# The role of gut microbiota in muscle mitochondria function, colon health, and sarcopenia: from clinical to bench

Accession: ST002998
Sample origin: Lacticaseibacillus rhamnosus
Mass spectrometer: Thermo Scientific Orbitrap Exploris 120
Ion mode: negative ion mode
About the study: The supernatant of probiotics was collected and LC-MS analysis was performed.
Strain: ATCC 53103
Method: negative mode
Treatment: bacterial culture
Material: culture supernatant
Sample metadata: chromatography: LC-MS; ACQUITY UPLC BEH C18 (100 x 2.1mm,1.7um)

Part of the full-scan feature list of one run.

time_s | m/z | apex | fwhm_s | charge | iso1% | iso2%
31 | 313.2 | 2.4e6 | 3 | - | - | -
32 | 115.0 | 5.6e6 | 5 | - | - | -
32 | 277.1 | 4.2e6 | 5 | - | - | -
32 | 242.1 | 2.3e6 | 4 | - | - | -
33 | 124.0 | 4.1e7 | 3 | 1 | 7 | -
33 | 153.1 | 3.9e6 | 4 | - | - | -
33 | 73.0 | 3.8e6 | 5 | - | - | -
33 | 133.1 | 2.1e6 | 5 | 1 | 6 | -
33 | 263.1 | 2.0e6 | 4 | - | - | -
33 | 169.1 | 1.1e7 | 3 | - | - | -
33 | 199.1 | 6.6e6 | 3 | - | - | -
33 | 286.1 | 3.1e6 | 3 | - | - | -
34 | 200.1 | 2.0e7 | 5 | 1 | 10 | 13
34 | 83.0 | 1.2e7 | 4 | 1 | 5 | -
34 | 221.1 | 7.8e6 | 3 | - | - | -
34 | 311.2 | 2.3e6 | 3 | 1 | 21 | -
34 | 362.1 | 1.9e6 | 3 | 1 | 14 | -
35 | 313.2 | 1.6e7 | 4 | 1 | 20 | -
35 | 195.0 | 1.3e7 | 4 | 1 | 8 | 9
35 | 156.1 | 9.4e6 | 5 | - | - | -
35 | 224.1 | 6.0e6 | 4 | - | - | -
35 | 269.1 | 5.3e6 | 5 | 1 | 11 | -
35 | 203.1 | 3.8e6 | 3 | - | - | -
35 | 285.1 | 2.8e6 | 3 | - | - | -
35 | 233.1 | 2.6e6 | 5 | - | - | -
35 | 150.1 | 1.7e6 | 3 | - | - | -
35 | 161.0 | 4.5e7 | 3 | 1 | 7 | 6
35 | 299.0 | 1.7e7 | 3 | 1 | 12 | -
35 | 232.0 | 6.1e6 | 4 | - | - | -
35 | 207.1 | 4.4e6 | 3 | - | - | -
35 | 131.0 | 3.2e6 | 4 | 1 | 7 | -
35 | 325.1 | 2.6e6 | 3 | 1 | 21 | -
36 | 168.1 | 4.2e6 | 4 | - | - | -
37 | 315.3 | 2.8e7 | 3 | 1 | 20 | 6
37 | 238.1 | 2.3e7 | 3 | 1 | 12 | -
37 | 230.1 | 1.4e7 | 4 | - | - | -
37 | 89.0 | 1.3e7 | 19 | 1 | 4 | -
37 | 283.1 | 8.4e6 | 5 | 1 | 14 | -
37 | 101.0 | 3.2e7 | 3 | 1 | 4 | -
37 | 111.0 | 1.8e7 | 3 | - | - | -
37 | 186.1 | 1.0e7 | 5 | - | - | -
37 | 71.0 | 8.6e6 | 3 | - | - | -
37 | 257.1 | 6.7e6 | 3 | 1 | 10 | -
37 | 142.1 | 5.0e6 | 5 | - | - | -
37 | 179.1 | 1.8e6 | 3 | - | - | -
38 | 165.1 | 1.4e8 | 2 | - | - | -
38 | 275.1 | 5.1e6 | 3 | - | - | -
38 | 115.1 | 4.0e6 | 3 | - | - | -
38 | 557.3 | 3.1e6 | 4 | 1 | 22 | -
38 | 358.2 | 2.3e6 | 3 | 1 | 16 | -
38 | 272.1 | 2.3e6 | 3 | - | - | -
38 | 423.1 | 1.7e6 | 3 | - | - | -
39 | 85.0 | 4.2e6 | 7 | - | - | -
39 | 129.0 | 1.4e7 | 5 | - | - | -
39 | 226.1 | 1.3e7 | 4 | 1 | 12 | -
39 | 601.3 | 4.1e6 | 4 | 1 | 39 | -
39 | 185.1 | 1.7e6 | 3 | - | - | -
39 | 517.3 | 1.6e6 | 3 | 1 | 28 | -
40 | 165.1 | 7.6e8 | 3 | 1 | 10 | -
40 | 327.1 | 8.9e6 | 3 | 1 | 22 | -
40 | 219.1 | 8.1e6 | 3 | 1 | 12 | -
40 | 260.1 | 4.8e6 | 3 | 1 | 13 | -
40 | 331.1 | 2.3e6 | 5 | 1 | 16 | -
40 | 561.3 | 2.3e6 | 4 | 1 | 27 | -
41 | 147.0 | 9.1e7 | 5 | 1 | 9 | -
41 | 183.1 | 7.5e6 | 4 | - | - | -
41 | 119.1 | 7.5e6 | 5 | 1 | 7 | -
41 | 645.3 | 4.4e6 | 5 | 1 | 33 | 10
41 | 153.1 | 3.5e6 | 4 | - | - | -
41 | 247.1 | 2.0e6 | 7 | - | - | -
41 | 271.1 | 1.6e6 | 5 | - | - | -
41 | 751.4 | 1.6e6 | 3 | 1 | 44 | -
41 | 353.1 | 1.2e7 | 6 | 1 | 19 | -
42 | 235.1 | 8.9e6 | 4 | 1 | 11 | -
42 | 401.2 | 6.1e6 | 3 | 1 | 20 | -
42 | 407.1 | 4.2e6 | 5 | 1 | 24 | -
42 | 429.2 | 2.2e6 | 3 | 1 | 31 | -
42 | 250.0 | 1.7e6 | 6 | - | - | -
43 | 295.1 | 2.1e7 | 4 | 1 | 14 | 3
43 | 605.3 | 2.7e6 | 5 | 1 | 31 | -
43 | 795.4 | 1.8e6 | 5 | 1 | 41 | 14
43 | 278.1 | 1.8e6 | 4 | - | - | -
43 | 689.4 | 5.9e6 | 5 | 1 | 31 | -
43 | 672.3 | 1.6e6 | 7 | - | - | -
44 | 399.1 | 5.7e6 | 9 | 1 | 16 | -
44 | 216.1 | 2.8e6 | 13 | - | - | -
44 | 367.2 | 1.6e6 | 3 | - | - | -
45 | 184.1 | 1.1e7 | 4 | - | - | -
45 | 343.1 | 9.3e6 | 3 | 1 | 14 | -
45 | 240.1 | 3.6e6 | 6 | - | - | -
45 | 319.1 | 2.5e6 | 5 | 1 | 15 | -
45 | 162.1 | 6.1e6 | 5 | 1 | 7 | -
45 | 121.0 | 3.2e6 | 5 | 1 | 8 | -
45 | 649.4 | 2.8e6 | 5 | 1 | 34 | -
45 | 716.4 | 1.8e6 | 6 | - | - | -
45 | 177.0 | 1.6e6 | 5 | - | - | -
46 | 309.1 | 7.9e6 | 5 | 1 | 15 | -
46 | 733.4 | 5.2e6 | 6 | 1 | 37 | 11
46 | 213.1 | 1.5e6 | 6 | - | - | -
47 | 285.1 | 5.0e6 | 8 | 1 | 11 | -
47 | 212.1 | 4.8e6 | 5 | - | - | -
47 | 215.1 | 2.2e6 | 9 | - | - | -
47 | 805.4 | 2.0e6 | 3 | 1 | 37 | -
47 | 131.1 | 3.9e8 | 9 | 1 | 6 | 1
47 | 365.1 | 1.3e7 | 5 | 1 | 17 | -
47 | 182.1 | 2.4e6 | 5 | - | - | -
48 | 233.1 | 1.5e7 | 4 | 1 | 22 | -
48 | 272.1 | 6.9e6 | 8 | 1 | 19 | -
48 | 85.1 | 6.3e6 | 9 | - | - | -
48 | 293.1 | 5.1e6 | 9 | 1 | 13 | -
48 | 777.4 | 3.3e6 | 7 | 1 | 37 | 10
48 | 693.4 | 2.2e6 | 6 | 1 | 30 | -
49 | 101.1 | 1.0e7 | 3 | 1 | 7 | -
49 | 191.0 | 2.6e6 | 5 | 1 | 7 | 8
49 | 241.1 | 5.4e6 | 6 | - | - | -
49 | 321.1 | 2.1e6 | 4 | 1 | 14 | -
51 | 299.1 | 2.3e6 | 7 | - | - | -
51 | 431.2 | 1.9e6 | 4 | 1 | 21 | -
52 | 201.0 | 1.7e6 | 13 | - | - | -
53 | 91.1 | 4.0e6 | 3 | - | - | -
54 | 274.1 | 5.1e6 | 5 | 1 | 16 | -
54 | 169.1 | 2.6e6 | 5 | - | - | -
54 | 821.4 | 1.8e6 | 9 | 1 | 48 | 16
55 | 210.1 | 1.6e7 | 5 | 1 | 9 | -
55 | 243.1 | 4.7e6 | 5 | - | - | -
55 | 849.4 | 1.9e6 | 12 | 1 | 44 | 12
55 | 227.1 | 1.7e6 | 3 | - | - | -
57 | 87.0 | 2.7e8 | 7 | 1 | 4 | -
57 | 95.0 | 6.7e7 | 5 | 1 | 1 | 4
57 | 168.1 | 3.5e6 | 5 | - | - | -
57 | 197.0 | 3.5e6 | 6 | - | - | -
57 | 242.0 | 3.1e6 | 5 | - | - | -
57 | 893.5 | 1.9e6 | 5 | 1 | 41 | 18
57 | 219.1 | 1.9e6 | 5 | - | - | -
59 | 292.1 | 2.3e6 | 4 | - | - | -
61 | 202.1 | 2.8e6 | 16 | - | - | -
61 | 127.1 | 2.4e6 | 5 | - | - | -
61 | 255.1 | 1.7e6 | 5 | - | - | -
61 | 158.0 | 4.5e6 | 7 | - | - | -
61 | 177.0 | 2.5e6 | 6 | - | - | -
61 | 114.1 | 2.1e6 | 9 | - | - | -
61 | 173.1 | 1.6e6 | 3 | - | - | -
61 | 345.1 | 1.6e6 | 5 | 1 | 14 | -
62 | 233.1 | 5.0e7 | 5 | 1 | 13 | -
62 | 249.1 | 6.7e6 | 7 | - | - | -
62 | 257.1 | 5.2e6 | 5 | 1 | 11 | 5
63 | 113.0 | 7.2e6 | 40 | - | - | -
63 | 71.0 | 5.5e6 | 17 | 1 | 5 | -
63 | 101.0 | 1.9e6 | 13 | 1 | 6 | -
64 | 204.1 | 1.6e7 | 7 | 1 | 12 | -
65 | 166.1 | 6.5e6 | 8 | 1 | 10 | -
65 | 281.1 | 8.9e6 | 6 | 1 | 11 | 16
65 | 200.1 | 6.6e6 | 10 | - | - | -
66 | 117.1 | 1.3e8 | 7 | 1 | 5 | 1
66 | 112.0 | 3.0e6 | 35 | - | - | -
66 | 267.1 | 4.9e6 | 7 | 1 | 12 | 5
66 | 256.1 | 2.2e6 | 8 | - | - | -
68 | 170.0 | 7.7e6 | 7 | 1 | 7 | -
68 | 210.1 | 4.3e6 | 5 | 1 | 9 | -
68 | 126.0 | 5.3e6 | 7 | - | - | -
69 | 297.1 | 3.7e6 | 5 | 1 | 9 | -
69 | 135.0 | 2.2e6 | 9 | - | - | -
70 | 369.1 | 1.6e6 | 6 | 1 | 16 | -
72 | 147.0 | 7.1e7 | 6 | 1 | 6 | -
72 | 317.0 | 8.8e6 | 7 | 1 | 10 | 2
72 | 325.1 | 1.8e6 | 6 | 1 | 10 | 25
73 | 229.0 | 1.7e6 | 7 | - | - | -
74 | 161.0 | 1.6e7 | 9 | 1 | 7 | -
74 | 105.0 | 8.8e6 | 8 | 1 | 3 | -
74 | 177.0 | 4.9e6 | 7 | 1 | 8 | -
74 | 235.1 | 1.7e6 | 5 | - | - | -
75 | 149.0 | 4.2e6 | 18 | - | - | -
76 | 134.0 | 1.5e7 | 6 | - | - | -
76 | 391.1 | 2.8e7 | 4 | 1 | 15 | 3
77 | 200.1 | 3.2e6 | 7 | - | - | -
77 | 482.1 | 1.7e6 | 5 | - | - | -
77 | 276.1 | 1.5e6 | 7 | - | - | -
78 | 243.1 | 1.0e8 | 7 | 1 | 11 | -
78 | 487.1 | 6.8e6 | 4 | 1 | 24 | -
78 | 111.0 | 5.5e6 | 3 | - | - | -
78 | 279.0 | 5.6e8 | 3 | 1 | 10 | -
78 | 170.0 | 2.8e6 | 5 | - | - | -
79 | 312.1 | 3.6e6 | 7 | 1 | 18 | -
79 | 92.9 | 2.9e6 | 10 | - | - | -
80 | 281.0 | 1.8e8 | 7 | 1 | 10 | -
84 | 199.0 | 6.3e6 | 9 | - | - | -
84 | 235.0 | 3.1e6 | 7 | - | - | -
84 | 259.1 | 2.9e6 | 4 | - | - | -
84 | 213.0 | 2.8e6 | 10 | - | - | -
84 | 299.1 | 2.1e6 | 11 | - | - | -
84 | 197.0 | 2.1e6 | 11 | - | - | -
84 | 271.1 | 1.8e6 | 6 | - | - | -
84 | 94.9 | 1.7e6 | 10 | - | - | -
84 | 283.1 | 7.3e6 | 4 | 1 | 15 | -
84 | 238.0 | 4.7e6 | 13 | - | - | -
84 | 215.0 | 2.0e6 | 7 | - | - | -
84 | 201.0 | 1.9e6 | 9 | - | - | -
85 | 236.1 | 1.5e7 | 7 | 1 | 15 | -
85 | 171.0 | 3.0e6 | 4 | - | - | -
86 | 185.0 | 2.2e7 | 3 | 1 | 9 | -
